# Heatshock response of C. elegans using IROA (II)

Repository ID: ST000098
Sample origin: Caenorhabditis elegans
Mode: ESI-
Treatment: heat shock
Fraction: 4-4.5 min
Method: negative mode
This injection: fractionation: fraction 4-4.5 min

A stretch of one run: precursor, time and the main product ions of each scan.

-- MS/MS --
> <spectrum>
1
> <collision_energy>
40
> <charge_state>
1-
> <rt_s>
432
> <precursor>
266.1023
59.014   0.194
61.988   0.283
110.943   1.000
194.082   0.559
204.102   0.146
242.306   0.173
260.240   0.160
266.102   0.277

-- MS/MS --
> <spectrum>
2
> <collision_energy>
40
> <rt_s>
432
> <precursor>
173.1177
118.966   0.368
146.961   1.000

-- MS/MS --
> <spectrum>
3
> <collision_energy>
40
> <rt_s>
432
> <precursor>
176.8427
118.966   0.562
146.961   1.000
147.964   0.053
176.843   0.410

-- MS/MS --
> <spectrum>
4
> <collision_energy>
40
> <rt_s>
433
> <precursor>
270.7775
126.905   1.000
268.778   0.058
270.777   0.260

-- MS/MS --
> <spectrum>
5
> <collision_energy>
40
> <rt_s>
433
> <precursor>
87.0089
51.071   0.141
75.037   0.177
76.059   0.158
87.009   1.000

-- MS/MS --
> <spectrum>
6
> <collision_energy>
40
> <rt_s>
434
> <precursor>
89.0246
55.453   0.031
57.416   0.030
57.472   0.027
58.628   0.027
61.613   0.026
62.179   0.026
62.339   0.026
63.484   0.026
63.797   0.030
71.014   0.028
80.651   0.029
89.025   1.000

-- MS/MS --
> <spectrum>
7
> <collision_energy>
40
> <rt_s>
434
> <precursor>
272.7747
126.905   1.000
270.777   0.230
272.775   0.184

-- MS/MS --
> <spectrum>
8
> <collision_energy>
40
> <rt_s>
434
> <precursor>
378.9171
78.959   0.027
146.961   0.571
174.956   1.000
175.959   0.023

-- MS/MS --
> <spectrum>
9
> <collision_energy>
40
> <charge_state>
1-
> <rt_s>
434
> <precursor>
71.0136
53.003   0.022
68.995   0.022
68.999   0.007
71.014   1.000

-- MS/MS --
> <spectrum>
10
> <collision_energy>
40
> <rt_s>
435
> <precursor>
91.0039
68.336   0.145
81.171   0.132
84.327   0.166
89.025   1.000

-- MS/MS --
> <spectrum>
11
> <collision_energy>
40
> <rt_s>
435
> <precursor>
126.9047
82.990   0.139
83.050   0.023
84.985   0.051
98.985   0.007
126.905   1.000

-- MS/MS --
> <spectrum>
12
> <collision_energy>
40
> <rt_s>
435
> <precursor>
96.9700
78.959   1.000
96.970   0.204

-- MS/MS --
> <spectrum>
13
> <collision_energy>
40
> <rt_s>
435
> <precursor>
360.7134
56.020   0.021
126.905   1.000
141.951   0.021
146.960   0.038
174.955   0.028
210.084   0.022
210.998   0.029
225.041   0.023
241.999   0.022
252.920   0.026
360.711   0.173

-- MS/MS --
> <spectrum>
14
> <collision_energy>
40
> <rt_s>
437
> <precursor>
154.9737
57.975   0.035
66.994   0.248
89.025   0.029
108.989   0.051
110.984   1.000
114.056   0.022
154.974   0.096

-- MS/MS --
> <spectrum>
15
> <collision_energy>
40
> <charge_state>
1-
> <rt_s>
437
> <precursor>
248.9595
68.996   0.021
112.986   1.000
150.953   0.022
154.973   0.024
180.922   0.025

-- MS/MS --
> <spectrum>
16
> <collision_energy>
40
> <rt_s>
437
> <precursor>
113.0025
68.996   1.000
84.991   0.110
113.003   0.023

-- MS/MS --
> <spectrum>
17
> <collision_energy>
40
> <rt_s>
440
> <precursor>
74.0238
56.013   0.064
72.017   0.075
74.024   1.000

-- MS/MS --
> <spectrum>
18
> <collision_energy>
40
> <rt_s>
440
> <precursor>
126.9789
82.990   1.000
83.051   0.193
84.985   0.583
98.985   0.047
126.979   0.113

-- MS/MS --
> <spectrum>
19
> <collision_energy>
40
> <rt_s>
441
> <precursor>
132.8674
68.996   0.022
87.045   0.006
102.989   0.014
107.037   0.014
132.868   1.000

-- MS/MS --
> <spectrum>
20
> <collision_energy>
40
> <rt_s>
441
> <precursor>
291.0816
57.975   0.126
103.920   0.021
146.961   0.026
195.100   0.033
209.080   0.021
216.076   0.034
217.078   0.072
223.095   1.000
224.097   0.124
244.070   0.033
245.074   0.285
246.078   0.217
247.082   0.024
261.067   0.077
262.071   0.035
289.065   0.024

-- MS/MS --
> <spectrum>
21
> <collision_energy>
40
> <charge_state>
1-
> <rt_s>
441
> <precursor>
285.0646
76.040   0.041
90.955   0.039
90.972   0.045
117.082   0.037
175.177   0.041
239.053   0.071
240.058   0.097
255.053   0.177
257.070   1.000
258.074   0.055
285.066   0.288

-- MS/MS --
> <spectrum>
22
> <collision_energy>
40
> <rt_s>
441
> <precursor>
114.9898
68.996   1.000
69.999   0.030
72.046   0.024
84.991   0.096
98.025   0.036
99.926   0.046
102.989   0.044
112.986   0.076

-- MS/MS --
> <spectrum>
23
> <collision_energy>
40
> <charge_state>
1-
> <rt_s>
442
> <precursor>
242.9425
118.966   0.059
146.961   1.000
147.964   0.025
174.956   0.218

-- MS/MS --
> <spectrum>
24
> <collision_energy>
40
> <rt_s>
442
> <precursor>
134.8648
80.965   0.008
92.026   0.007
92.051   0.082
107.037   0.014
132.868   0.310
134.865   1.000

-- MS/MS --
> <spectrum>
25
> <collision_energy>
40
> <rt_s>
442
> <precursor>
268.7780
126.905   1.000
268.778   0.229

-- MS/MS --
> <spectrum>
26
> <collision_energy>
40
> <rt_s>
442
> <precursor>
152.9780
64.999   0.060
66.994   0.215
108.989   0.211
110.984   1.000

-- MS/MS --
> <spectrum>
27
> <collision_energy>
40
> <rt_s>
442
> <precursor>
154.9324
57.975   0.028
64.999   0.021
66.994   0.244
108.989   0.044
110.984   1.000

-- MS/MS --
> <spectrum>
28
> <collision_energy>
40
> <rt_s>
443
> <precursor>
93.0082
60.087   0.868
66.010   0.815
93.010   1.000

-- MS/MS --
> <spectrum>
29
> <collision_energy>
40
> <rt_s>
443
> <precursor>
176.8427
118.966   0.513
146.961   1.000
147.964   0.041
148.965   0.025
176.843   0.385

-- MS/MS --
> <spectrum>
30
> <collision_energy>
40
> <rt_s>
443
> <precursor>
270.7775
126.905   1.000
268.778   0.050
270.777   0.321
